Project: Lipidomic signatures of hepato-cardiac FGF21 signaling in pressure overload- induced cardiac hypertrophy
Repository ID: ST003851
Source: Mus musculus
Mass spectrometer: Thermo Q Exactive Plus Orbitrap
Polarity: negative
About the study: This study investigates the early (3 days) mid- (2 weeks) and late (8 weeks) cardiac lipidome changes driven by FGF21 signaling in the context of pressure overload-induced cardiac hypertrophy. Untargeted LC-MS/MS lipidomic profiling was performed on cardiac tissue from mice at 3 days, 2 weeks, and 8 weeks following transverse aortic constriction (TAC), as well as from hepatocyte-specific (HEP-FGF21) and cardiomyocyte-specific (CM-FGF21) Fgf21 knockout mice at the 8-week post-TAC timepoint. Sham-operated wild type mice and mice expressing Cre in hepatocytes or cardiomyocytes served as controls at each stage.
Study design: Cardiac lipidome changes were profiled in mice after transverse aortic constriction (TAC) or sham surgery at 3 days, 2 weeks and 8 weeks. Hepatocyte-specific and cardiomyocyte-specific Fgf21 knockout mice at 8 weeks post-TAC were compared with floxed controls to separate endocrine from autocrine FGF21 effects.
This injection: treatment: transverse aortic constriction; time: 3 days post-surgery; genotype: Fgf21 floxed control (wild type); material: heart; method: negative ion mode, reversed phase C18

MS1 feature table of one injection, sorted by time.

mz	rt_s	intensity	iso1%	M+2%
385.011	448	7.6e4	-	-
223.019	448	6.7e4	-	-
708.498	449	1.8e5	44	-
259.001	449	1.6e5	-	-
152.996	449	1.3e5	-	-
976.508	449	1.2e5	-	-
943.557	449	1.0e5	-	-
551.034	449	9.4e4	-	-
647.053	449	7.2e4	-	-
399.010	449	7.2e4	-	-
565.013	449	6.8e4	-	-
190.993	449	6.7e4	-	-
838.552	450	1.7e5	-	-
401.006	450	1.1e5	-	-
447.028	450	1.1e5	-	-
305.023	450	8.5e4	-	-
511.040	450	8.3e4	-	-
451.003	450	8.1e4	-	-
641.045	450	8.1e4	-	-
367.021	450	8.0e4	-	-
357.000	450	7.9e4	-	-
770.514	450	7.3e4	-	-
800.547	450	7.2e4	-	-
605.044	450	7.1e4	-	-
295.001	450	6.4e4	-	-
527.035	450	8.9e4	-	-
531.027	450	8.5e4	-	-
230.988	450	7.9e4	-	-
331.003	450	6.2e4	-	-
768.557	451	2.1e5	68	-
170.986	451	1.6e5	-	-
152.996	451	1.1e5	-	-
317.007	451	8.2e4	-	-
363.010	451	6.9e4	-	-
523.040	451	6.9e4	-	-
1013.506	451	6.7e4	-	-
822.568	452	1.8e5	54	-
247.000	452	1.3e5	-	-
209.004	452	1.1e5	-	-
417.018	452	8.7e4	-	-
413.006	452	7.8e4	-	-
633.037	452	7.1e4	-	-
455.015	453	9.0e4	-	-
182.986	453	7.7e4	-	-
629.025	453	7.4e4	-	-
563.034	453	7.1e4	-	-
459.028	453	6.9e4	-	-
441.020	453	6.4e4	-	-
914.465	453	6.3e4	-	-
977.507	453	2.3e5	56	29
291.007	453	1.3e5	-	-
948.471	453	1.3e5	-	-
383.016	453	1.0e5	-	-
601.031	453	9.4e4	-	-
315.008	453	8.7e4	-	-
397.031	453	7.1e4	-	-
433.049	453	7.1e4	-	-
655.041	453	6.9e4	-	-
701.045	453	6.5e4	-	-
347.014	453	6.3e4	-	-
300.992	454	9.4e4	-	-
923.567	454	7.2e4	-	-
503.016	454	6.5e4	-	-
371.015	455	8.9e4	-	-
675.048	455	7.5e4	-	-
159.893	455	7.3e4	-	-
435.028	455	6.7e4	-	-
942.555	455	1.5e5	-	-
886.440	455	1.2e5	-	-
949.474	455	1.0e5	-	-
896.565	455	8.9e4	-	-
1478.024	455	8.3e4	-	-
595.022	455	6.9e4	-	-
202.939	455	6.7e4	-	-
697.050	455	6.2e4	-	-
283.001	456	1.1e5	-	-
202.993	456	1.0e5	-	-
369.036	456	9.7e4	-	-
333.019	456	9.3e4	-	-
180.988	456	8.5e4	-	-
162.998	456	8.2e4	-	-
279.006	456	7.7e4	-	-
197.002	457	1.0e5	-	-
693.038	457	7.9e4	-	-
189.007	457	7.7e4	-	-
339.201	457	6.8e4	-	-
271.001	457	6.4e4	-	-
890.593	458	3.4e5	54	16
734.514	458	8.9e4	60	-
423.008	458	8.1e4	-	-
255.026	458	7.3e4	-	-
185.002	458	7.2e4	-	-
904.608	458	7.1e4	-	-
223.019	458	6.9e4	-	-
625.050	458	6.7e4	-	-
635.054	458	6.6e4	-	-
358.996	458	6.3e4	-	-
491.034	458	6.2e4	-	-
351.009	458	1.3e5	-	-
431.033	458	6.4e4	-	-
245.004	458	6.4e4	-	-
233.154	459	1.0e5	-	-
341.858	459	9.9e4	-	-
267.006	459	9.4e4	-	-
238.995	459	6.5e4	-	-
481.030	459	6.3e4	-	-
218.988	460	1.1e5	-	-
212.997	460	1.1e5	-	-
235.000	460	9.1e4	-	-
874.562	460	9.1e4	-	-
776.562	461	1.3e5	-	-
222.999	461	1.0e5	-	-
206.988	461	9.1e4	-	-
565.049	461	7.8e4	-	-
240.990	461	6.7e4	-	-
204.989	461	6.7e4	-	-
527.016	461	6.4e4	-	-
252.991	461	6.3e4	-	-
985.512	461	2.1e5	66	-
950.560	461	1.6e5	60	-
342.856	461	1.0e5	-	-
469.030	461	9.8e4	-	-
337.030	461	9.1e4	-	-
377.025	461	8.3e4	-	-
176.997	461	8.1e4	-	-
187.977	461	7.8e4	-	-
194.988	461	7.5e4	-	-
403.022	461	7.5e4	-	-
230.988	461	7.1e4	-	-
557.026	461	7.0e4	-	-
224.998	461	6.8e4	-	-
984.514	462	1.1e5	-	-
583.040	462	8.2e4	-	-
581.025	462	7.3e4	-	-
427.022	462	6.6e4	-	-
289.012	462	6.5e4	-	-
229.009	463	1.0e5	-	-
777.564	463	7.4e4	-	-
335.014	463	7.2e4	-	-
819.538	464	1.2e5	-	-
415.022	464	1.1e5	-	-
832.513	464	9.3e4	-	-
319.003	464	9.0e4	-	-
257.005	464	8.2e4	-	-
245.004	464	8.1e4	-	-
286.996	464	6.7e4	-	-
411.010	464	6.2e4	-	-
323.014	464	1.4e5	-	-
742.541	464	1.1e5	-	-
200.118	464	1.0e5	-	-
793.559	464	8.9e4	-	-
264.991	464	8.0e4	-	-
391.003	464	7.3e4	-	-
236.995	464	7.0e4	-	-
493.050	464	6.3e4	-	-
186.998	465	1.0e5	-	-
561.037	465	7.7e4	-	-
495.029	465	7.4e4	-	-
230.988	465	7.2e4	-	-
445.013	465	7.2e4	-	-
215.013	465	6.8e4	-	-
539.035	465	6.2e4	-	-
188.997	466	1.3e5	-	-
341.004	466	1.1e5	-	-
825.550	466	8.0e4	-	-
216.992	466	6.7e4	-	-
449.007	466	6.4e4	-	-
840.577	466	2.6e5	52	-
912.457	466	1.8e5	-	-
212.997	466	9.5e4	-	-
281.006	466	7.9e4	-	-
507.029	466	7.0e4	-	-
823.551	466	6.6e4	-	-
295.001	466	6.5e4	-	-
743.544	466	6.4e4	-	-
631.041	466	6.4e4	-	-
915.460	467	1.6e5	-	-
212.910	467	1.2e5	-	-
218.988	467	1.1e5	-	-
794.535	467	6.4e4	-	-
220.984	467	6.2e4	-	-
355.020	468	1.4e5	-	-
399.011	468	9.1e4	-	-
487.021	468	8.7e4	-	-
535.022	468	7.1e4	-	-
483.046	468	6.9e4	-	-
303.008	468	6.6e4	-	-
768.537	468	1.1e5	-	-
473.283	468	1.0e5	-	-
353.005	468	8.8e4	-	-
421.012	468	8.5e4	-	-
533.043	468	8.1e4	-	-
725.044	468	6.7e4	-	-
543.029	468	6.4e4	-	-
643.041	469	8.3e4	-	-
339.009	470	9.9e4	-	-
230.988	470	7.7e4	-	-
255.026	470	6.7e4	-	-
880.600	470	2.0e5	-	-
856.600	470	1.4e5	-	-
863.437	470	1.2e5	-	-
433.012	470	9.2e4	-	-
867.457	470	7.4e4	-	-
760.551	470	6.2e4	-	-
577.032	471	9.1e4	-	-
876.450	471	8.6e4	-	-
187.097	471	7.0e4	-	-
481.013	471	7.0e4	-	-
331.022	471	7.0e4	-	-
782.536	472	1.0e5	58	-
389.006	472	8.4e4	-	-
519.027	472	8.3e4	-	-
1480.038	472	7.2e4	-	-
377.006	472	6.6e4	-	-
701.046	472	6.3e4	-	-
792.547	473	3.0e5	-	-
813.575	474	1.6e5	-	-
899.567	474	7.3e4	-	-
267.010	474	7.1e4	-	-
212.997	474	7.0e4	-	-
717.058	474	6.9e4	-	-
736.552	474	1.4e5	-	-
568.495	474	1.1e5	-	-
515.015	474	8.9e4	-	-
485.025	474	7.7e4	-	-
573.020	474	6.7e4	-	-
573.057	474	6.6e4	-	-
717.518	475	2.2e5	-	-
888.450	475	8.7e4	-	-
284.997	475	8.2e4	-	-
607.023	475	8.2e4	-	-
750.544	475	7.6e4	-	-
555.029	476	7.2e4	-	-
890.465	476	1.8e5	-	-
747.180	476	1.5e5	-	-
760.529	476	1.1e5	-	-
669.040	476	6.7e4	-	-
890.404	477	1.9e5	48	-
850.447	477	1.8e5	-	-
597.019	477	9.4e4	-	-
889.405	478	1.1e5	-	-
327.234	478	6.8e4	-	-
815.505	479	9.0e4	-	-
186.756	479	7.1e4	-	-
745.845	479	1.7e5	49	-
897.447	479	1.6e5	-	-
893.407	479	1.2e5	-	-
637.033	479	7.6e4	-	-
748.186	480	8.7e4	-	-
814.501	481	2.4e5	-	-
799.550	482	2.2e5	59	-
892.405	482	1.5e5	-	-
311.169	482	1.2e5	-	-
431.016	482	1.1e5	-	-
267.010	482	1.0e5	-	-
242.176	482	6.4e4	-	-
1489.046	482	1.7e5	-	-
876.470	482	1.3e5	-	-
600.522	482	1.1e5	-	-
524.279	482	9.7e4	-	-
201.940	482	8.5e4	-	-
595.023	482	6.2e4	-	-
839.591	483	1.7e5	-	-
639.029	483	8.0e4	-	-
894.445	484	3.4e5	-	-
325.185	484	1.2e5	-	-
317.007	484	1.0e5	-	-
815.504	484	1.1e5	-	-
1490.051	484	9.8e4	-	-
641.045	484	9.5e4	-	-
497.025	484	8.9e4	-	-
240.991	485	7.0e4	-	-
565.012	485	6.6e4	-	-
515.015	486	7.6e4	-	-
925.453	487	1.6e5	-	-
889.453	487	1.2e5	-	-
212.997	487	7.5e4	-	-
194.988	487	6.6e4	-	-
493.013	487	6.4e4	-	-
864.449	488	9.8e4	-	-
789.556	488	7.7e4	-	-
509.044	488	7.2e4	-	-
687.030	488	6.9e4	-	-
712.483	488	6.6e4	-	-
856.599	488	1.9e5	-	-
598.506	488	9.2e4	-	-
894.566	488	8.7e4	-	-
228.992	488	7.0e4	-	-
285.001	489	6.6e4	-	-
157.900	490	8.3e4	-	-
242.176	490	7.0e4	-	-
808.551	491	1.3e5	49	-
916.420	491	1.1e5	-	-
399.010	491	8.1e4	-	-
202.939	491	7.8e4	-	-
539.035	491	7.7e4	-	-
187.941	491	7.5e4	-	-
557.025	491	7.2e4	-	-
621.039	491	7.1e4	-	-
517.032	491	7.1e4	-	-
871.464	492	2.7e5	-	-
159.978	492	1.8e5	-	-
160.973	492	1.7e5	-	-
339.200	492	8.8e4	-	-
445.032	492	8.7e4	-	-
607.023	492	7.9e4	-	-
773.232	492	7.7e4	-	-
637.013	492	6.9e4	-	-
443.016	492	6.4e4	-	-
653.045	492	6.3e4	-	-
787.598	492	6.2e4	-	-
902.487	492	7.7e4	-	-
617.026	492	7.1e4	-	-
920.423	492	6.8e4	-	-
924.472	493	2.0e5	62	-
198.864	493	1.6e5	-	-
222.884	493	1.1e5	-	-
915.421	493	8.7e4	-	-
771.825	493	8.2e4	-	-
577.032	493	7.2e4	-	-
901.573	493	1.9e5	-	-
583.023	493	6.4e4	-	-
876.468	494	7.4e4	-	-
917.422	494	7.1e4	-	-
840.517	495	1.9e5	-	-
918.420	495	1.4e5	-	-
734.514	495	9.5e4	-	-
194.923	495	8.3e4	-	-
189.007	495	8.2e4	-	-
317.007	495	8.1e4	-	-
891.429	495	7.5e4	-	-
234.983	495	6.3e4	-	-
201.858	496	3.2e5	-	-
776.541	496	2.9e5	-	-
804.551	496	1.1e5	-	-
816.556	496	9.4e4	53	-
381.020	496	8.6e4	-	-
735.518	496	7.8e4	-	-
527.035	496	7.6e4	-	-
862.562	496	7.4e4	-	-
267.010	496	7.0e4	-	-
655.024	496	6.5e4	-	-
655.061	496	6.2e4	-	-
920.461	496	3.4e5	-	-
902.465	496	8.9e4	-	-
268.986	496	8.5e4	-	-
683.035	496	7.8e4	-	-
543.029	496	7.4e4	-	-
215.009	497	2.2e5	-	-
841.521	497	1.0e5	-	-
259.901	497	1.0e5	-	-
202.856	497	6.5e4	-	-
193.926	498	3.5e5	-	-
573.020	498	6.3e4	-	-
827.565	498	7.4e4	-	-
559.041	498	7.0e4	-	-
864.450	499	1.7e5	51	-
911.430	499	1.1e5	-	-
371.015	499	9.4e4	-	-
583.040	499	9.3e4	-	-
551.034	499	8.7e4	-	-
635.055	499	6.7e4	-	-
513.019	499	6.6e4	-	-
381.000	499	6.5e4	-	-
913.427	499	6.5e4	-	-
293.176	499	1.1e5	-	-
509.024	499	7.1e4	-	-
403.022	499	6.3e4	-	-
212.910	500	2.2e5	-	-
848.456	500	1.6e5	70	-
222.999	500	9.2e4	-	-
229.009	500	8.4e4	-	-
187.106	500	8.1e4	-	-
451.039	500	7.9e4	-	-
212.997	500	7.8e4	-	-
248.999	500	7.5e4	-	-
1070.389	500	7.4e4	-	-
365.025	500	7.1e4	-	-
814.589	501	2.8e5	-	-
267.006	501	7.9e4	-	-
895.443	501	1.6e5	-	-
262.995	501	9.9e4	-	-
445.012	502	7.7e4	-	-
481.333	502	6.3e4	-	-
897.460	503	2.4e5	46	-
826.562	503	1.3e5	-	-
319.003	503	8.2e4	-	-
300.992	503	7.5e4	-	-
805.560	503	6.8e4	-	-
363.009	503	6.2e4	-	-
233.004	504	1.1e5	-	-
176.997	504	7.8e4	-	-
297.163	504	7.1e4	-	-
162.998	504	7.1e4	-	-
527.015	504	6.3e4	-	-
913.454	504	2.5e5	54	17
187.977	504	1.2e5	-	-
473.283	504	1.0e5	-	-
212.997	504	9.0e4	-	-
369.036	504	7.2e4	-	-
